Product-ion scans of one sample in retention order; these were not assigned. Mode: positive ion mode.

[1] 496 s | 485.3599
(483.3800,121)
(485.3611,999)

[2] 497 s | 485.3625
(483.3815,128)
(485.3608,999)

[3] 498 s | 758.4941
(99.0863,23)
(103.0432,16)
(117.0957,72)
(157.1254,35)
(158.0779,17)
(175.1368,76)
(186.1282,20)
(233.1797,23)
(313.2004,21)
(333.1544,17)
(389.2547,23)
(391.1984,19)
(447.2969,25)
(449.2387,20)
(505.3389,18)
(507.2754,21)
(565.3195,23)
(623.3567,29)
(681.4037,25)
(739.4477,27)
(740.4486,15)
(758.4916,999)

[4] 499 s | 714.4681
(99.0860,13)
(103.0449,20)
(108.0920,12)
(117.0955,58)
(147.0698,13)
(157.1096,28)
(157.1249,26)
(175.1374,33)
(186.1303,26)
(233.1797,31)
(361.1857,23)
(371.2385,18)
(389.2510,32)
(419.2259,15)
(447.2970,15)
(477.2713,23)
(505.3316,11)
(535.3105,21)
(593.3605,23)
(651.4026,24)
(709.4445,17)
(714.4670,999)

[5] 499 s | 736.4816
(99.0863,15)
(108.0911,16)
(117.0962,66)
(157.1081,29)
(157.1265,26)
(175.1382,51)
(186.1276,27)
(233.1789,23)
(291.2195,15)
(313.2032,28)
(331.2136,19)
(347.1734,18)
(389.2513,37)
(405.2144,26)
(447.2955,19)
(463.2568,19)
(505.3397,23)
(521.2961,16)
(579.3409,16)
(637.3810,24)
(695.4193,24)
(736.4801,999)

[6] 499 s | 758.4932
(99.0865,15)
(117.0954,87)
(133.0926,16)
(157.1115,28)
(157.1240,31)
(158.0784,16)
(175.1377,80)
(186.1283,40)
(233.1790,32)
(313.2033,24)
(331.2135,15)
(389.2523,24)
(447.2957,30)
(505.3328,19)
(507.2798,23)
(565.3224,17)
(623.3709,28)
(681.4092,35)
(682.4072,15)
(729.4975,14)
(739.4416,35)
(758.4937,999)

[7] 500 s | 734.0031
(87.0504,183)
(99.0865,272)
(103.0432,342)
(115.0806,434)
(117.0957,760)
(157.1066,371)
(157.1281,408)
(175.1382,999)
(186.1299,311)
(233.1791,454)
(331.2158,222)
(389.2514,399)
(405.2166,332)
(447.2964,310)
(463.2518,226)
(505.3398,252)
(521.2973,270)
(579.3365,385)
(637.3708,302)
(695.4149,423)
(730.4943,628)
(730.9883,312)

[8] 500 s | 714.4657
(99.0864,21)
(103.0423,19)
(117.0949,51)
(157.1060,16)
(157.1279,22)
(175.1358,44)
(186.1297,19)
(233.1803,20)
(313.2024,17)
(331.2135,15)
(361.1847,19)
(371.2391,15)
(389.2538,30)
(419.2249,26)
(447.2962,29)
(477.2672,26)
(505.3297,14)
(535.3128,21)
(593.3502,17)
(651.3917,23)
(709.4338,22)
(714.4657,999)

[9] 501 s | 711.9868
(103.0433,430)
(115.0798,156)
(117.0952,999)
(157.1068,201)
(157.1265,357)
(175.1360,484)
(186.1271,259)
(205.1104,240)
(233.1783,279)
(331.2132,241)
(361.1850,195)
(389.2538,307)
(419.2267,384)
(447.2943,220)
(477.2684,326)
(535.3105,417)
(593.3497,291)
(651.3939,427)
(652.3959,182)
(685.4716,194)
(708.4697,293)
(709.4372,428)

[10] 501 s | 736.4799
(99.0844,25)
(103.0450,19)
(108.0910,16)
(117.0956,92)
(157.1095,25)
(157.1265,27)
(165.0859,16)
(175.1378,70)
(186.1292,20)
(233.1777,39)
(313.2013,21)
(331.2158,18)
(389.2479,26)
(405.2097,22)
(447.2934,35)
(463.2531,34)
(521.2947,17)
(579.3409,20)
(637.3760,24)
(695.4222,27)
(696.4267,16)
(736.4795,999)

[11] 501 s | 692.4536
(81.0377,15)
(99.0861,17)
(103.0452,21)
(108.0900,13)
(117.0961,37)
(157.1067,24)
(157.1278,16)
(175.1366,49)
(186.1276,14)
(233.1789,34)
(313.2023,19)
(331.2098,17)
(389.2546,18)
(433.2428,24)
(447.2908,21)
(491.2866,22)
(505.3340,16)
(549.3364,22)
(607.3702,25)
(663.4529,13)
(665.4072,28)
(692.4523,999)

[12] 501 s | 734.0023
(103.0430,321)
(108.0902,188)
(117.0959,702)
(157.1071,239)
(157.1280,284)
(175.1369,568)
(186.1280,397)
(233.1778,261)
(331.2152,173)
(347.1663,186)
(389.2514,290)
(405.2094,190)
(447.2942,308)
(463.2547,192)
(505.3343,160)
(579.3333,180)
(637.3747,237)
(695.4222,243)
(696.4284,191)
(729.9905,170)
(730.4899,999)
(730.9881,505)

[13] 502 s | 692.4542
(99.0828,14)
(103.0437,17)
(115.0795,14)
(117.0955,54)
(157.1080,11)
(157.1263,17)
(175.1365,36)
(186.1295,22)
(233.1785,14)
(313.2028,13)
(331.2124,12)
(375.2017,13)
(389.2552,18)
(433.2436,24)
(447.2923,13)
(491.2844,24)
(549.3282,16)
(607.3660,15)
(663.4493,15)
(665.4102,18)
(689.4465,16)
(692.4539,999)

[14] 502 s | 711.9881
(99.0835,230)
(103.0434,208)
(117.0955,999)
(147.0689,220)
(157.1064,250)
(157.1269,270)
(175.1375,667)
(186.1292,201)
(233.1771,346)
(313.2026,304)
(331.2118,305)
(389.2549,307)
(419.2278,306)
(477.2690,207)
(535.3100,227)
(593.3595,198)
(651.3958,248)
(708.4764,374)
(708.7875,290)
(708.9761,256)
(709.1290,334)
(709.4484,418)

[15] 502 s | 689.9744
(87.0480,340)
(99.0854,377)
(103.0443,313)
(117.0954,999)
(157.1070,378)
(157.1271,266)
(175.1383,911)
(186.1286,308)
(233.1800,374)
(371.2479,326)
(375.2057,364)
(389.2532,336)
(433.2456,394)
(447.2921,410)
(491.2850,268)
(505.3388,317)
(549.3173,353)
(607.3666,343)
(630.0948,282)
(663.4473,305)
(665.4108,561)
(686.4571,251)

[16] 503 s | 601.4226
(87.0499,250)
(99.0865,264)
(117.0969,963)
(133.0888,476)
(157.1232,423)
(175.1367,999)
(177.1201,305)
(233.1798,468)
(255.1617,216)
(313.2045,531)
(331.2092,459)
(389.2516,787)
(390.2550,259)
(395.2554,276)
(447.2969,843)
(448.2949,291)
(503.3164,259)
(505.3371,855)
(563.3779,413)
(599.3812,336)
(599.4307,478)
(599.6859,466)

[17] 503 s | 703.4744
(99.0843,255)
(103.0796,214)
(115.0797,247)
(117.0960,690)
(133.0914,257)
(147.0708,317)
(157.1293,437)
(175.1376,921)
(233.1781,290)
(313.2004,263)
(361.1791,453)
(389.2529,241)
(419.2330,360)
(477.2704,349)
(535.3121,404)
(593.3486,533)
(651.3962,498)
(699.9417,658)
(700.4426,999)
(700.9464,784)
(701.4525,619)
(701.9350,206)

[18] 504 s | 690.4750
(99.0863,410)
(103.0440,372)
(115.0818,390)
(117.0958,999)
(157.1102,280)
(175.1373,663)
(186.1252,239)
(233.1810,380)
(331.2134,230)
(375.2052,340)
(389.2535,400)
(433.2448,361)
(447.2981,297)
(491.2885,387)
(505.3367,271)
(549.3311,272)
(563.3825,202)
(607.3652,363)
(663.4483,255)
(663.9545,204)
(665.3998,404)
(666.4117,159)

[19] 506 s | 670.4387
(99.0870,15)
(117.0596,25)
(117.0958,69)
(157.1055,11)
(157.1286,12)
(175.1012,12)
(175.1369,54)
(186.1300,15)
(233.1768,30)
(313.2022,14)
(331.1736,11)
(331.2112,11)
(389.2150,26)
(389.2514,34)
(447.2622,28)
(505.2982,37)
(563.3371,25)
(621.3785,32)
(641.4419,32)
(641.9388,26)
(642.4507,13)
(670.4393,999)

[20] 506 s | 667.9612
(99.0855,286)
(117.0607,300)
(117.0964,999)
(157.1066,230)
(157.1266,426)
(175.1363,708)
(233.1794,464)
(313.2001,210)
(331.2065,276)
(389.2199,273)
(389.2503,460)
(447.2824,367)
(505.3276,276)
(563.3475,262)
(621.4006,204)
(622.3803,236)
(641.4388,579)
(641.9398,442)
(664.7621,816)
(665.0972,920)
(665.4370,484)
(665.7668,206)

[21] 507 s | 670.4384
(81.0362,10)
(117.0593,12)
(117.0966,39)
(157.1075,11)
(175.1363,34)
(186.1107,11)
(186.1266,11)
(233.1800,21)
(255.1594,17)
(331.1813,13)
(389.2201,26)
(389.2498,36)
(447.2611,35)
(505.3090,15)
(505.3305,20)
(563.3433,19)
(603.4167,10)
(621.3917,16)
(641.4368,27)
(641.9360,32)
(642.4533,16)
(670.4399,999)

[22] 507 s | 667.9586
(99.0856,160)
(117.0577,145)
(117.0958,452)
(175.1351,355)
(186.1263,175)
(233.1776,210)
(389.2215,267)
(389.2513,234)
(447.2618,198)
(505.2966,236)
(505.3396,149)
(563.3458,196)
(610.0696,180)
(621.3824,193)
(641.4364,246)
(641.9353,216)
(664.4514,261)
(664.7607,703)
(665.0994,999)
(665.4346,847)
(665.7599,377)
(666.0920,178)

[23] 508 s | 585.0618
(89.0644,291)
(115.0804,236)
(117.0961,401)
(175.1378,615)
(313.1999,516)
(331.2095,368)
(346.2026,256)
(389.2517,999)
(404.2388,333)
(433.2595,386)
(437.2350,291)
(447.2931,805)
(448.3039,280)
(462.2820,238)
(491.3088,282)
(495.2810,500)
(505.3318,558)
(553.3210,659)
(563.3688,236)
(582.0418,287)
(582.3740,240)
(583.3884,353)

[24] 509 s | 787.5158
(87.0489,25)
(99.0853,22)
(103.0450,27)
(115.0799,21)
(117.0957,83)
(157.1083,35)
(157.1261,37)
(158.0783,23)
(175.1367,62)
(186.1269,29)
(233.1774,39)
(313.2026,19)
(331.2110,22)
(389.2544,29)
(447.2945,38)
(449.2387,19)
(505.3381,28)
(507.2804,20)
(623.3725,20)
(681.4106,24)
(739.4454,30)
(787.5114,999)

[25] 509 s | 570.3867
(89.0660,303)
(117.0952,989)
(118.0976,397)
(133.0926,285)
(166.0916,327)
(175.1367,738)
(313.2059,888)
(331.2123,425)
(389.2532,836)
(393.2119,616)
(440.2737,634)
(447.2950,999)
(448.2964,306)
(451.2478,779)
(469.2908,327)
(487.3281,331)
(503.3213,289)
(505.3387,567)
(509.2982,655)
(545.3667,404)
(567.3361,498)
(568.3559,366)

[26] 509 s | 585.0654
(87.0474,410)
(117.0957,999)
(133.0905,453)
(175.1344,443)
(233.1766,427)
(313.2071,516)
(331.2109,572)
(389.2510,387)
(393.2159,374)
(404.2375,407)
(429.2831,268)
(433.2727,390)
(437.2419,443)
(447.2968,619)
(491.3127,258)
(495.2737,255)
(553.3185,668)
(563.3805,275)
(581.3530,271)
(581.7050,457)
(582.3653,738)
(583.3709,410)

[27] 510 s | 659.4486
(89.0661,441)
(115.0794,291)
(117.0591,574)
(117.0971,809)
(133.0903,387)
(157.1277,761)
(175.1377,999)
(233.1769,323)
(389.2207,468)
(389.2511,505)
(447.2692,577)
(463.2906,297)
(491.3142,299)
(505.2978,614)
(549.3572,462)
(563.3362,644)
(621.3877,409)
(635.4183,358)
(655.7555,294)
(656.0772,411)
(656.4164,630)
(657.4219,403)

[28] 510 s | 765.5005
(87.0497,20)
(99.0859,19)
(103.0436,24)
(117.0957,81)
(157.1080,27)
(157.1270,23)
(175.1380,48)
(186.1284,23)
(215.1458,18)
(233.1777,23)
(313.2028,18)
(389.2535,40)
(405.2088,20)
(447.2971,21)
(463.2524,25)
(505.3340,25)
(521.2882,19)
(579.3387,27)
(637.3817,24)
(695.4229,23)
(753.4635,30)
(765.5012,999)

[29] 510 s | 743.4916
(87.0506,16)
(99.0844,20)
(103.0448,20)
(117.0953,72)
(157.1088,20)
(157.1255,23)
(172.0933,16)
(175.1376,55)
(186.1281,27)
(233.1765,27)
(331.2107,21)
(361.1870,19)
(389.2534,36)
(419.2276,29)
(447.2939,31)
(477.2722,18)
(505.3366,17)
(535.3168,24)
(593.3533,33)
(651.3978,36)
(709.4404,33)
(743.4879,999)

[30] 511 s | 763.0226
(87.0492,202)
(99.0859,257)
(103.0436,246)
(108.0910,204)
(115.0788,188)
(117.0959,971)
(157.1098,281)
(157.1263,232)
(163.1010,176)
(175.1364,999)
(186.1278,519)
(233.1777,307)
(389.2512,334)
(405.2099,450)
(447.2911,175)
(463.2577,188)
(521.2961,195)
(579.3390,179)
(637.3801,305)
(695.4297,339)
(753.4580,301)
(759.5085,353)

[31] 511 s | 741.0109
(99.0841,500)
(103.0433,452)
(115.0805,495)
(117.0953,999)
(157.1095,310)
(157.1268,399)
(175.1369,892)
(186.1253,382)
(215.1482,354)
(233.1775,507)
(291.2162,246)
(313.2032,378)
(389.2497,439)
(419.2262,367)
(429.2827,258)
(447.2917,541)
(477.2680,318)
(535.3101,354)
(593.3527,378)
(651.3931,490)
(709.4377,410)
(737.4975,389)

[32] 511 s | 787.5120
(81.0369,19)
(87.0508,19)
(99.0861,24)
(103.0454,21)
(115.0796,25)
(117.0953,102)
(157.1070,42)
(157.1264,32)
(175.1361,94)
(186.1282,25)
(233.1787,37)
(389.2531,33)
(391.1945,33)
(447.2942,37)
(505.3375,37)
(507.2791,22)
(563.3708,24)
(621.4147,20)
(623.3672,24)
(681.4045,31)
(739.4401,40)
(787.5136,999)

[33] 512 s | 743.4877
(99.0856,27)
(103.0432,20)
(117.0959,69)
(157.1071,29)
(157.1257,27)
(175.1367,52)
(186.1281,26)
(205.1105,17)
(233.1772,37)
(313.1998,27)
(361.1836,21)
(389.2522,26)
(419.2257,23)
(447.2917,37)
(477.2657,26)
(505.3322,17)
(535.3111,23)
(563.3760,22)
(593.3543,25)
(651.3942,22)
(709.4393,31)
(743.4874,999)

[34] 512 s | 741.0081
(99.0864,284)
(103.0445,440)
(108.0913,361)
(115.0813,296)
(117.0954,868)
(147.0682,254)
(157.1075,405)
(157.1272,450)
(175.1366,999)
(186.1276,433)
(233.1789,559)
(361.1815,300)
(389.2559,444)
(419.2279,346)
(447.2923,547)
(477.2638,330)
(505.3315,445)
(535.3129,326)
(593.3494,493)
(651.3956,287)
(709.4355,456)
(737.5066,455)

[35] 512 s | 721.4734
(87.0489,15)
(99.0859,17)
(103.0436,18)
(115.0827,12)
(117.0956,59)
(157.1075,25)
(157.1277,28)
(175.1363,43)
(186.1275,25)
(215.1494,12)
(233.1796,32)
(313.1998,16)
(375.2004,20)
(389.2532,31)
(433.2451,20)
(447.2913,25)
(491.2848,20)
(505.3383,16)
(549.3292,25)
(607.3636,22)
(665.4037,23)
(721.4730,999)

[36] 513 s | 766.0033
(99.0851,31)
(115.0798,38)
(117.0951,88)
(157.1090,26)
(157.1242,26)
(175.1357,63)
(186.1289,48)
(331.2142,29)
(389.2532,40)
(405.2122,25)
(447.2938,42)
(463.2549,24)
(505.3355,26)
(563.3723,20)
(579.3329,22)
(637.3798,30)
(695.4183,38)
(737.0085,20)
(753.4642,38)
(754.4640,22)
(764.1944,20)
(766.0006,999)

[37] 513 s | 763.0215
(87.0501,147)
(99.0860,138)
(103.0441,178)
(115.0785,204)
(117.0957,525)
(157.1057,150)
(157.1258,274)
(175.1356,504)
(186.1300,254)
(233.1803,508)
(313.2007,122)
(389.2571,151)
(447.2934,141)
(463.2531,150)
(505.3275,185)
(563.3793,142)
(695.4235,174)
(753.4667,244)
(759.0054,373)
(759.5182,999)
(760.0144,515)
(760.5190,225)

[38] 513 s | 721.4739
(87.0491,18)
(103.0440,18)
(117.0957,44)
(157.1062,12)
(175.1369,38)
(186.1279,18)
(233.1781,27)
(313.2007,14)
(331.2089,16)
(371.2441,13)
(375.2020,15)
(389.2489,27)
(433.2390,25)
(447.2923,29)
(491.2888,21)
(505.3344,16)
(549.3188,19)
(563.3729,14)
(607.3684,25)
(665.4046,25)
(718.4501,14)
(721.4729,999)

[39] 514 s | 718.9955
(87.0492,262)
(99.0852,325)
(103.0432,337)
(108.0902,269)
(115.0789,253)
(117.0952,942)
(157.1242,321)
(175.1374,999)
(186.1265,261)
(233.1781,223)
(375.2026,372)
(389.2491,230)
(433.2436,504)
(447.2939,310)
(491.2883,313)
(505.3397,287)
(549.3184,229)
(607.3718,409)
(608.3706,211)
(665.4150,352)
(692.4672,224)
(715.4869,298)

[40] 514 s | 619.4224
(87.0500,479)
(99.0845,661)
(115.0832,515)
(117.0945,999)
(133.0900,573)
(157.1248,429)
(175.1357,796)
(177.1161,642)
(186.1255,285)
(313.2036,371)
(389.2533,867)
(397.2271,280)
(435.2584,261)
(447.2935,824)
(448.2867,271)
(495.2425,278)
(505.3316,290)
(539.3024,288)
(597.3477,323)
(600.3775,290)
(616.0621,402)
(616.3693,271)

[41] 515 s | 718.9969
(99.0823,197)
(103.0433,242)
(117.0966,999)
(157.1119,249)
(157.1262,458)
(175.1384,549)
(186.1272,271)
(233.1803,469)
(313.2018,216)
(375.1971,264)
(389.2527,444)
(433.2477,183)
(447.3004,347)
(549.3267,191)
(563.3735,185)
(607.3625,208)
(659.1133,360)
(665.4080,421)
(699.1243,198)
(714.9852,256)
(715.4267,180)
(715.4930,602)

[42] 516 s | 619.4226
(87.0463,354)
(89.0663,367)
(99.0851,265)
(117.0965,999)
(133.0919,485)
(157.1275,286)
(175.1353,689)
(233.1776,320)
(331.2110,410)
(389.2547,608)
(390.2567,252)
(447.2963,709)
(448.3010,277)
(481.2640,267)
(484.2972,307)
(505.3452,340)
(539.3032,327)
(542.3359,350)
(561.3687,297)
(563.3773,626)
(597.3502,288)
(617.3666,312)

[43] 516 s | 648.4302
(117.0968,173)
(175.1352,74)
(333.1873,33)
(371.2479,62)
(389.2545,95)
(447.2942,88)
(461.2751,42)
(505.3359,85)
(564.3742,43)
(569.3162,41)
(590.7183,58)
(591.0618,63)
(591.4018,73)
(612.4181,286)
(612.9203,227)
(613.4197,66)
(621.4261,45)
(645.0804,151)
(645.4074,66)
(645.4757,45)
(645.7264,36)
(648.4285,999)

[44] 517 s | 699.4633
(89.0653,22)
(99.0873,28)
(115.0806,20)
(117.0603,21)
(117.0955,65)
(133.0914,19)
(157.1077,33)
(157.1259,25)
(175.1376,42)
(186.1277,21)
(233.1787,31)
(389.2187,30)
(389.2535,30)
(447.2585,39)
(447.2946,27)
(505.3040,26)
(563.3516,32)
(621.3927,26)
(670.4597,20)
(679.4269,34)
(697.4337,22)
(699.4623,999)

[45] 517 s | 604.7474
(89.0673,450)
(99.0869,360)
(117.0970,889)
(133.0904,321)
(166.0950,330)
(175.1342,342)
(233.1788,391)
(313.2021,442)
(331.2125,456)
(371.2497,234)
(389.2525,999)
(437.2389,580)
(447.2990,638)
(462.2851,344)
(491.3065,248)
(505.3023,262)
(505.3391,620)
(549.3475,232)
(549.8495,290)
(553.3216,300)
(563.3792,320)
(601.3967,243)

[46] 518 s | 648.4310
(117.0971,87)
(133.0891,65)
(157.1285,61)
(175.1358,85)
(389.2527,98)
(403.2320,57)
(429.2792,46)
(447.2951,53)
(461.2751,48)
(505.3334,63)
(590.7311,82)
(612.4211,306)
(612.9231,270)
(613.4214,112)
(621.4238,68)
(644.7541,115)
(645.0840,325)
(645.4155,294)
(645.7304,122)
(646.0831,89)
(646.7424,58)
(648.4270,999)

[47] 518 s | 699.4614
(99.0861,23)
(117.0595,30)
(117.0958,63)
(133.0912,15)
(157.1093,18)
(175.1380,48)
(186.1265,36)
(233.1802,16)
(331.2108,24)
(389.2175,23)
(389.2540,25)
(447.2624,39)
(447.2901,36)
(505.3040,17)
(505.3369,26)
(563.3500,32)
(621.3867,22)
(639.4235,15)
(670.4505,31)
(679.4338,23)
(697.4345,18)
(699.4619,999)

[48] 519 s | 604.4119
(89.0673,232)
(115.0795,352)
(117.0956,693)
(133.0916,287)
(157.1269,440)
(175.1375,722)
(233.1794,232)
(255.1611,270)
(313.2038,373)
(331.2135,346)
(371.2428,275)
(375.2232,285)
(389.2523,833)
(429.2858,327)
(437.2391,605)
(447.2979,999)
(495.2794,388)
(505.3371,624)
(553.3228,365)
(563.3773,488)
(577.3874,237)
(601.3862,395)

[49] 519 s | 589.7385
(103.0425,264)
(115.0814,250)
(117.0951,999)
(133.0911,375)
(157.1270,368)
(166.0968,326)
(175.1382,501)
(313.2018,372)
(331.2148,643)
(389.2525,586)
(393.2128,459)
(447.2932,547)
(451.2484,261)
(469.2941,313)
(498.3091,250)
(505.3351,454)
(509.2944,303)
(527.3317,234)
(563.3764,453)
(567.3370,541)
(586.3762,241)
(586.7199,288)

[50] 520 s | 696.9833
(87.0493,400)
(99.0849,251)
(115.0805,245)
(117.0598,233)
(117.0954,906)
(157.1087,259)
(157.1257,321)
(175.1354,588)
(186.1297,272)
(233.1770,450)
(313.2026,251)
(389.2189,270)
(389.2524,470)
(447.2909,374)
(505.3266,304)
(621.3849,379)
(639.7667,316)
(670.4659,330)
(679.4265,320)
(693.4769,999)
(693.9765,528)
(694.4730,223)

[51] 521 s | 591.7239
(117.0956,140)
(133.0907,50)
(175.1343,39)
(313.1996,65)
(331.2121,49)
(371.2403,39)
(389.2527,116)
(390.2569,39)
(393.2153,56)
(411.2467,44)
(440.2660,57)
(447.2960,159)
(448.2989,47)
(451.2563,48)
(469.7963,43)
(505.3401,64)
(506.3388,49)
(527.8340,47)
(563.3749,47)
(567.3315,57)
(589.3705,47)
(591.7213,999)

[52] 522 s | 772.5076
(87.0488,32)
(99.0862,29)
(103.0438,29)
(115.0810,25)
(117.0954,82)
(157.1258,31)
(175.1363,67)
(186.1285,35)
(233.1763,34)
(389.2514,43)
(419.2240,24)
(447.2944,50)
(477.2671,28)
(505.3366,34)
(535.3130,25)
(563.3765,23)
(593.3500,34)
(651.3923,34)
(709.4366,40)
(767.4744,27)
(768.4820,24)
(772.5062,999)

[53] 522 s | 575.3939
(117.0958,999)
(157.1074,289)
(175.1374,511)
(255.1623,237)
(313.2034,237)
(331.2098,330)
(349.1855,298)
(371.2450,330)
(389.2528,897)
(407.2294,230)
(418.2542,391)
(447.2884,920)
(463.2507,228)
(465.2706,393)
(476.3019,291)
(505.3294,314)
(506.3455,233)
(523.3141,423)
(563.3808,554)
(572.3809,287)
(573.3626,382)
(573.4136,310)

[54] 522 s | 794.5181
(99.0862,33)
(103.0439,23)
(117.0958,72)
(157.1095,25)
(157.1260,41)
(175.1367,93)
(186.1276,54)
(233.1786,43)
(313.2018,29)
(331.2127,30)
(389.2513,56)
(405.2103,27)
(447.2968,39)
(463.2524,20)
(521.2944,21)
(563.3799,33)
(579.3362,43)
(637.3776,28)
(695.4167,39)
(753.4573,41)
(754.4587,18)
(794.5202,999)

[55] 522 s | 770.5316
(87.0507,176)
(99.0837,197)
(115.0801,358)
(117.0959,999)
(157.1261,408)
(175.1368,569)
(233.1792,532)
(313.2014,203)
(361.1829,174)
(389.2538,355)
(419.2276,228)
(447.2925,245)
(477.2677,265)
(505.3357,247)
(535.3121,237)
(563.3784,173)
(593.3453,281)
(621.4189,183)
(651.3933,302)
(709.4396,342)
(767.4882,304)
(768.4809,188)

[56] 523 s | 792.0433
(87.0492,214)
(99.0857,359)
(103.0443,215)
(115.0808,262)
(117.0955,999)
(157.1264,426)
(165.0859,208)
(175.1367,425)
(215.1470,182)
(233.1780,435)
(313.2009,189)
(389.2551,335)
(405.2154,283)
(447.2956,252)
(463.2576,171)
(505.3410,202)
(579.3351,279)
(637.3773,186)
(695.4206,232)
(788.0339,587)
(788.5304,692)
(789.0355,438)

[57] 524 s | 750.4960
(117.0958,62)
(157.1086,36)
(157.1250,26)
(175.1350,53)
(186.1283,45)
(313.2010,30)
(375.2002,26)
(389.2512,35)
(433.2418,33)
(447.2929,58)
(491.2831,27)
(505.3408,35)
(549.3307,24)
(607.3680,31)
(665.4061,32)
(723.4471,39)
(747.4879,86)
(747.8167,111)
(748.1534,67)
(748.4897,35)
(748.8281,26)
(750.4929,999)

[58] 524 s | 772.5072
(99.0855,28)
(115.0781,28)
(117.0953,66)
(157.1076,32)
(157.1266,25)
(175.1369,59)
(186.1251,21)
(233.1793,47)
(361.1839,24)
(389.2517,55)
(419.2274,22)
(447.2921,54)
(477.2720,23)
(505.3337,22)
(535.3106,23)
(563.3767,21)
(593.3552,27)
(651.3841,22)
(709.4353,21)
(767.4681,34)
(768.4800,20)
(772.5067,999)

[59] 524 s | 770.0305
(99.0861,269)
(103.0445,291)
(115.0815,332)
(117.0950,999)
(157.1075,241)
(157.1261,316)
(175.1353,793)
(186.1283,239)
(205.1114,240)
(215.1478,215)
(233.1770,367)
(389.2571,255)
(419.2261,206)
(447.2922,355)
(477.2678,247)
(505.3354,280)
(535.3090,214)
(651.3927,310)
(709.4347,337)
(766.5203,689)
(767.0219,382)
(767.4897,261)

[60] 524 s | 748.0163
(99.0846,226)
(103.0450,298)
(117.0953,762)
(133.0900,226)
(157.1274,268)
(175.1375,613)
(186.1284,298)
(233.1789,422)
(255.1610,213)
(375.2004,263)
(389.2538,270)
(447.2945,305)
(491.2908,252)
(549.3257,276)
(563.3759,225)
(665.4098,259)
(723.4479,258)
(744.8478,849)
(745.1821,999)
(745.5146,843)
(745.8511,245)
(746.1837,212)

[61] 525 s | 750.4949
(103.0429,29)
(117.0955,79)
(157.1260,26)
(175.1367,68)
(186.1275,20)
(233.1798,27)
(375.2020,21)
(389.2511,40)
(433.2405,27)
(447.2944,32)
(491.2819,29)
(505.3337,23)
(549.3282,25)
(563.3766,22)
(607.3607,21)
(665.4058,25)
(723.4560,23)
(747.4857,82)
(747.8185,132)
(748.1534,78)
(748.4910,48)
(750.4942,999)

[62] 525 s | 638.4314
(99.0852,353)
(115.0801,377)
(117.0951,999)
(133.0905,667)
(157.1235,294)
(175.1362,439)
(177.1146,305)
(233.1768,312)
(313.2003,260)
(331.2130,484)
(389.2500,569)
(429.2873,263)
(447.2914,562)
(481.2614,308)
(484.2990,275)
(484.8053,269)
(505.3361,665)
(539.3000,261)
(542.3447,242)
(563.3730,620)
(597.3364,248)
(635.4069,454)

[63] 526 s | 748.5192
(87.0499,190)
(115.0801,196)
(117.0960,461)
(133.0907,174)
(157.1254,223)
(175.1367,365)
(179.0991,189)
(186.1284,235)
(233.1777,218)
(375.1976,221)
(389.2469,207)
(491.2807,145)
(505.3312,156)
(549.3345,148)
(607.3623,215)
(665.4038,215)
(688.4476,177)
(723.4589,231)
(744.8466,692)
(745.1808,999)
(745.5123,724)
(745.8500,459)

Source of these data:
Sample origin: Mus musculus
Acquired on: impact
Sample: time: day 21 post-infection; method: LC-MS C18 positive ESI, maXis Impact; material: feces; infection phase: post; health: healthy; treatment: uninfected control; latitude and longitude as deposited: 32.84 N, 117.26 W; extract: 50% methanol
